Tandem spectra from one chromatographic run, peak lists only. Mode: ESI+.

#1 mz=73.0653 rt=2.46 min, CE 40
# major (10-100%)
71.0295 / 55.0547 / 62.0242 / 73.0652 / 71.5303 / 61.0109
# minor (0-10%)
56.0501 / 62.5251 / 56.0577 / 62.9902

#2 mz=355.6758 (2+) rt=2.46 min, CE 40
# major (10-100%)
136.0611 / 70.0655 / 110.0715 / 73.0472 / 285.0059 / 320.1585 / 91.0577 / 84.0811 / 320.6583 / 86.0964

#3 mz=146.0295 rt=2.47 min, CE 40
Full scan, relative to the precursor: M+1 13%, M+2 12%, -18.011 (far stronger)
# major (10-100%)
86.9928 / 105.0036 / 91.0546 / 119.0494 / 68.9827 / 66.9994

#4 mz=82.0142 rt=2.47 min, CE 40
# major (10-100%)
71.0295 / 62.0242 / 82.0141
# minor (0-10%)
55.0547 / 80.0347 / 56.9654 / 53.0190 / 78.0374

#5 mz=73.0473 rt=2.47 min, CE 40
# major (10-100%)
71.0295 / 55.0547 / 73.0472 / 62.0243 / 61.0109 / 71.5301
# minor (0-10%)
56.0582 / 56.0500 / 57.0342 / 62.9903

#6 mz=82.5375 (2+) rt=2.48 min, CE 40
# major (10-100%)
71.0295 / 62.0243 / 71.5302 / 72.0282 / 100.0245
# minor (0-10%)
55.0547 / 62.5249 / 63.0230 / 80.0347 / 118.0351

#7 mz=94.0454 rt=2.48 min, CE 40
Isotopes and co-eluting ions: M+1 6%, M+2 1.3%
# major (10-100%)
71.0295 / 62.0243 / 72.0282
# minor (0-10%)
82.0141 / 63.0230 / 80.0349 / 67.0545 / 77.0389 / 78.0373 / 83.0152

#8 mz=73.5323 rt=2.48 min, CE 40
# major (10-100%)
71.0295 / 55.0547 / 62.0243 / 71.5301 / 61.0108
# minor (0-10%)
72.0281 / 56.0500 / 56.0582 / 62.5247 / 57.0340

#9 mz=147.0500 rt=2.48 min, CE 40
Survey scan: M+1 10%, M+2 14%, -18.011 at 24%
# major (10-100%)
86.9928 / 91.0543 / 68.9827 / 119.0490 / 119.0842 / 105.0036

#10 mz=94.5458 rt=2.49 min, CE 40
# major (10-100%)
71.0295 / 62.0243 / 72.0281
# minor (0-10%)
82.0141 / 63.0229 / 80.0346 / 67.0544 / 78.0373 / 53.0192 / 84.0119

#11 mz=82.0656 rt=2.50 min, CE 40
# major (10-100%)
71.0295 / 62.0243
# minor (0-10%)
55.0547 / 80.0346 / 56.9652 / 78.0371 / 53.0192

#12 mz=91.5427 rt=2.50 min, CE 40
# major (10-100%)
73.0472 / 65.0394 / 82.0142 / 71.0295 / 72.9374 / 56.9653
# minor (0-10%)
74.0471 / 70.9984 / 80.0364

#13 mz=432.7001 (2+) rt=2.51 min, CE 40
# major (10-100%)
70.0655 / 88.0397 / 120.0805 / 230.0749 / 133.0607 / 488.2536 / 86.0969 / 185.0556 / 70.0292 / 87.0556

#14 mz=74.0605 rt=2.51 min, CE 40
# major (10-100%)
74.0604 / 71.0295 / 62.0242 / 71.5300 / 72.0280
# minor (0-10%)
57.0341 / 56.0499 / 62.5250 / 63.0231 / 56.9652

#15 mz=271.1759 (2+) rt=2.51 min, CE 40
# major (10-100%)
86.0967 / 70.0655 / 72.0809 / 329.1943 / 116.0708 / 428.2605 / 227.1754 / 69.0703 / 129.1027 / 87.0441

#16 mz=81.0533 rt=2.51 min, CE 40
# major (10-100%)
81.0528 / 79.0546 / 56.9653 / 53.0393
# minor (0-10%)
71.0293 / 53.0027 / 54.0422 / 62.0238 / 66.0466 / 65.0386

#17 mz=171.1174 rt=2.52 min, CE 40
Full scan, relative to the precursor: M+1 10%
# major (10-100%)
125.1120 / 124.1057 / 88.9904 / 87.9938 / 107.0007 / 106.0043
# minor (0-10%)
69.9834 / 70.9800 / 130.0166 / 126.1154

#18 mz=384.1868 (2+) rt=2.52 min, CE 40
# major (10-100%)
252.0722 / 162.0772 / 192.0512 / 136.0614 / 234.0623 / 253.0747
# minor (0-10%)
70.0656 / 188.0562 / 320.1583 / 110.0716

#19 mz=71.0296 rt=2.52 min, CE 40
# major (10-100%)
71.0295 / 55.0547 / 62.0243 / 57.0578
# minor (0-10%)
63.0230 / 56.0496 / 62.5246 / 53.0026 / 53.0386 / 53.1877

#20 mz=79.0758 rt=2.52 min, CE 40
# major (10-100%)
53.0391 / 63.9983 / 53.0028 / 56.9654 / 61.0110
# minor (0-10%)
77.0386 / 51.0234

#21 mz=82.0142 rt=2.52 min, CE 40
# major (10-100%)
71.0295 / 62.0242 / 82.0141
# minor (0-10%)
55.0547 / 80.0345 / 53.0192 / 56.9652 / 78.0372

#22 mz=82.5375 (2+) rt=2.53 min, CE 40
# major (10-100%)
71.0295 / 62.0243 / 71.5302 / 72.0282 / 100.0246 / 55.0548
# minor (0-10%)
62.5249 / 63.0230 / 80.0350 / 82.5377

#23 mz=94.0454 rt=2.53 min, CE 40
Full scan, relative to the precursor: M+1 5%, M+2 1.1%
# major (10-100%)
71.0295 / 62.0243 / 72.0282
# minor (0-10%)
82.0141 / 63.0230 / 80.0347 / 67.0546 / 84.0117 / 83.0151

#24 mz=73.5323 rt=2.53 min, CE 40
# major (10-100%)
71.0295 / 55.0547 / 62.0243 / 71.5303 / 61.0110 / 72.0279 / 56.0500
# minor (0-10%)
56.0582 / 62.5253 / 62.9902

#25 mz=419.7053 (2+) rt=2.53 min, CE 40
# major (10-100%)
110.0714 / 70.0655 / 129.0656 / 320.1573 / 155.0815 / 200.1037 / 101.0711 / 86.0967 / 355.6748 / 320.6614

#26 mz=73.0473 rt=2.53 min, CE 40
# major (10-100%)
71.0295 / 73.0472 / 55.0548 / 62.0243 / 71.5301 / 61.0110
# minor (0-10%)
56.0581 / 56.0502 / 62.5251 / 58.0422

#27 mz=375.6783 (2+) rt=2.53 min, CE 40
# major (10-100%)
120.0807 / 235.1077 / 323.6721 / 70.0655 / 86.0965 / 324.1764 / 488.2625 / 133.0596 / 88.0400 / 130.0647

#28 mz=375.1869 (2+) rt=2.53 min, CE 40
# major (10-100%)
120.0807 / 323.6739 / 235.1081 / 70.0655 / 488.2581 / 86.0965 / 324.1789 / 132.0797 / 72.0816 / 84.0815

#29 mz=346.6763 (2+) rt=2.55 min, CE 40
# major (10-100%)
120.0807 / 295.1631 / 86.0965 / 70.0657 / 295.6638 / 76.0395 / 72.0814 / 223.1080 / 346.6787 / 132.0805

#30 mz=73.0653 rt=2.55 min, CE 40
# major (10-100%)
71.0295 / 55.0548 / 62.0243 / 73.0652 / 71.5299 / 61.0108
# minor (0-10%)
56.0501 / 56.0582 / 62.5251 / 62.9900

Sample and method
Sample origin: Homo sapiens
Mass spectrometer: Thermo Orbitrap Exploris 120
Preparation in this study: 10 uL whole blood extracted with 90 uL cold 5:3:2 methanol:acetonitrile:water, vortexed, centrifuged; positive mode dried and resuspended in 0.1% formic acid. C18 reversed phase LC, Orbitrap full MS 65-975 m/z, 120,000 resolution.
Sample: method: positive ion mode, C18; material: whole blood; chromatography: Reversed phase; ACQUITY UPLC BEH C18 (100 x 2.1mm,1.7um)
Dataset: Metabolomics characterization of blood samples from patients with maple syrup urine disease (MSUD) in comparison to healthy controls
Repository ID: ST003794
